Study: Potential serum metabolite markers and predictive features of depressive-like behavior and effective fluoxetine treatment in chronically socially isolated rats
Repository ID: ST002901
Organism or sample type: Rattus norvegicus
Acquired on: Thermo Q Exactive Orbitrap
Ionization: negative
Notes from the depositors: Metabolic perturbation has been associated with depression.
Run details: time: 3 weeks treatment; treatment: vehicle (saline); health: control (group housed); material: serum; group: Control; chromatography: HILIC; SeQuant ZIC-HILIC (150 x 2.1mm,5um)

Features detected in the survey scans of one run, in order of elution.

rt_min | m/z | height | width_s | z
10.01 | 205.8404 | 9.0e4 | 35 | -
10.01 | 468.9801 | 7.2e4 | 19 | -
10.01 | 127.8715 | 6.7e4 | 29 | -
10.06 | 102.0572 | 5.0e5 | 16 | -
10.06 | 100.9347 | 4.2e5 | 19 | -
10.06 | 190.0947 | 3.4e5 | 9 | -
10.06 | 293.1144 | 3.3e5 | 16 | -
10.06 | 367.1056 | 1.2e5 | 19 | -
10.06 | 293.1759 | 8.5e4 | 39 | -
10.06 | 144.0678 | 6.0e4 | 45 | -
10.12 | 397.0925 | 5.0e5 | 19 | -
10.12 | 214.9494 | 4.4e5 | 16 | -
10.12 | 215.1157 | 2.3e5 | 19 | -
10.12 | 215.0102 | 2.2e5 | 16 | -
10.12 | 122.0261 | 1.3e5 | 42 | -
10.12 | 113.0007 | 9.1e4 | 32 | -
10.12 | 127.0050 | 8.6e4 | 49 | -
10.12 | 88.0046 | 6.4e4 | 19 | -
10.17 | 72.0173 | 6.1e5 | 9 | -
10.17 | 72.9932 | 5.9e5 | 13 | -
10.17 | 117.0207 | 5.3e5 | 39 | -
10.17 | 99.0097 | 3.8e5 | 26 | -
10.17 | 73.0296 | 3.6e5 | 16 | -
10.17 | 115.0414 | 2.9e5 | 23 | -
10.17 | 267.0722 | 2.7e5 | 9 | -
10.17 | 293.0490 | 2.6e5 | 16 | -
10.17 | 107.0362 | 2.2e5 | 9 | -
10.17 | 339.8976 | 2.0e5 | 13 | -
10.17 | 158.0833 | 1.9e5 | 19 | -
10.17 | 306.9991 | 1.8e5 | 13 | -
10.17 | 341.8947 | 1.7e5 | 13 | -
10.17 | 198.0235 | 1.3e5 | 26 | -
10.17 | 131.0474 | 1.2e5 | 29 | -
10.17 | 82.0303 | 1.1e5 | 9 | -
10.17 | 133.0519 | 1.1e5 | 19 | -
10.17 | 137.0255 | 9.2e4 | 58 | -
10.17 | 99.0461 | 8.3e4 | 13 | -
10.17 | 139.0049 | 7.8e4 | 32 | -
10.17 | 173.0828 | 6.9e4 | 19 | -
10.17 | 173.0100 | 6.9e4 | 9 | -
10.22 | 103.0412 | 5.2e5 | 22 | -
10.22 | 129.0571 | 5.0e5 | 32 | -
10.22 | 239.0773 | 3.7e5 | 13 | -
10.22 | 89.0222 | 2.9e5 | 10 | -
10.22 | 102.9579 | 2.5e5 | 23 | -
10.22 | 303.9208 | 2.3e5 | 13 | -
10.22 | 116.9085 | 2.1e5 | 25 | -
10.22 | 219.0151 | 2.1e5 | 39 | -
10.22 | 305.9180 | 1.7e5 | 10 | -
10.22 | 259.9862 | 1.6e5 | 10 | -
10.22 | 157.0153 | 1.4e5 | 22 | -
10.22 | 145.0518 | 1.3e5 | 42 | -
10.22 | 126.8823 | 1.1e5 | 32 | -
10.22 | 89.0471 | 9.5e4 | 29 | -
10.22 | 159.0309 | 9.3e4 | 29 | -
10.22 | 104.9551 | 8.9e4 | 22 | -
10.22 | 112.9892 | 8.9e4 | 13 | -
10.22 | 170.8718 | 7.0e4 | 22 | -
10.28 | 277.0509 | 5.8e5 | 16 | -
10.28 | 342.0829 | 3.3e5 | 13 | -
10.28 | 115.0050 | 3.3e5 | 26 | -
10.28 | 129.0207 | 3.0e5 | 32 | -
10.28 | 145.0154 | 1.6e5 | 19 | -
10.28 | 187.9427 | 1.4e5 | 26 | -
10.28 | 157.8732 | 1.4e5 | 13 | -
10.28 | 225.0208 | 1.3e5 | 16 | -
10.28 | 108.9033 | 9.9e4 | 42 | -
10.28 | 144.0314 | 9.8e4 | 16 | -
10.28 | 96.0100 | 9.4e4 | 32 | -
10.28 | 310.0966 | 7.4e4 | 13 | -
10.28 | 568.3618 | 7.0e4 | 20 | -
10.28 | 232.9314 | 6.5e4 | 16 | -
10.28 | 162.8951 | 6.4e4 | 13 | -
10.28 | 132.0315 | 5.1e4 | 13 | -
10.28 | 159.0672 | 4.4e4 | 23 | -
10.28 | 159.8704 | 4.3e4 | 16 | -
10.33 | 149.9956 | 5.9e5 | 36 | -
10.33 | 118.9054 | 2.3e5 | 35 | -
10.33 | 160.8979 | 5.6e4 | 16 | -
10.33 | 89.0341 | 5.0e4 | 36 | -
10.33 | 564.3304 | 4.6e4 | 20 | -
10.33 | 94.9728 | 3.3e4 | 49 | -
10.33 | 380.2570 | 3.3e4 | 16 | -
10.33 | 98.9078 | 2.9e4 | 16 | -
10.39 | 193.8163 | 2.9e5 | 13 | -
10.39 | 315.0934 | 2.5e5 | 16 | -
10.39 | 130.0522 | 1.2e5 | 16 | -
10.39 | 271.0670 | 1.2e5 | 13 | -
10.39 | 540.3305 | 1.1e5 | 20 | 1
10.39 | 174.0417 | 7.3e4 | 13 | -
10.39 | 146.9398 | 6.8e4 | 20 | -
10.39 | 120.9025 | 6.0e4 | 45 | -
10.39 | 119.9483 | 4.7e4 | 13 | -
10.39 | 130.0602 | 3.2e4 | 23 | -
10.39 | 192.9295 | 3.0e4 | 20 | -
10.39 | 118.0524 | 2.6e4 | 13 | -
10.39 | 163.0412 | 2.3e4 | 13 | -
10.39 | 566.3457 | 2.3e4 | 13 | -
10.39 | 194.9250 | 1.8e4 | 13 | -
10.44 | 126.9372 | 5.9e5 | 17 | 1
